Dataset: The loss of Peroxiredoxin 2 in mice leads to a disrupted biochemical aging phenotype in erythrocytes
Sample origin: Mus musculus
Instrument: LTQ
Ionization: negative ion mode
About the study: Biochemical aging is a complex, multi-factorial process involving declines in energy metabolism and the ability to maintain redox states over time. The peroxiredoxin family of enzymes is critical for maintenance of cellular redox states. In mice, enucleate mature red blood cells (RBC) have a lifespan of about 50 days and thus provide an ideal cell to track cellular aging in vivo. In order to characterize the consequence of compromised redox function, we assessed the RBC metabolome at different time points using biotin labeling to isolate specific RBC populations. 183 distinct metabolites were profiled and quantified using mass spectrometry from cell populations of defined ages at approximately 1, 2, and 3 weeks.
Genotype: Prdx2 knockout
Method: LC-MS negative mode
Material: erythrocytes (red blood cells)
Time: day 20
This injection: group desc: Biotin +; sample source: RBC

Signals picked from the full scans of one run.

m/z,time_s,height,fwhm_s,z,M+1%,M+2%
246.3,141,1.4e3,3,-,-,-
363.2,141,1.1e3,5,-,-,-
383.3,142,1.6e3,4,-,-,-
270.1,143,1.7e3,4,-,-,-
266.4,143,1.1e3,4,-,-,-
365.1,143,1.1e3,3,-,-,-
265.1,143,1.1e3,9,-,-,-
244.8,143,2.3e3,11,-,-,-
156.2,143,1.2e3,7,-,-,-
222.2,143,1.1e3,12,-,-,-
350.4,144,1.3e3,10,-,-,-
246.8,145,1.8e3,2,-,-,-
266.8,145,1.2e3,6,-,-,-
328.1,145,9.7e2,4,-,-,-
278.2,146,1.2e3,17,-,-,-
210.1,146,1.7e3,3,-,-,-
476.0,146,1.0e3,2,-,-,-
562.8,146,1.0e3,3,-,-,-
280.5,146,1.0e3,3,-,-,-
206.2,147,1.5e3,6,-,-,-
239.1,147,1.2e3,11,-,-,-
238.1,147,3.6e3,2,-,-,-
560.8,148,3.6e3,3,-,-,-
558.8,148,9.1e3,2,1,20,-
279.2,148,4.2e3,3,-,-,-
243.0,148,1.2e3,4,-,-,-
581.0,148,1.1e3,3,-,-,-
280.2,149,1.6e3,3,-,-,-
583.0,149,1.1e3,2,-,-,-
417.3,149,9.7e2,3,-,-,-
156.3,149,1.5e3,3,-,-,-
561.9,149,1.1e3,3,-,-,-
258.8,149,1.1e3,9,-,-,-
126.2,150,9.0e3,2,-,-,-
272.1,150,2.6e3,2,-,-,-
315.7,150,1.3e3,2,-,-,-
237.1,151,1.6e3,4,-,-,-
299.2,152,9.8e2,16,-,-,-
148.2,153,3.7e3,2,-,-,-
216.1,153,1.4e3,4,-,-,-
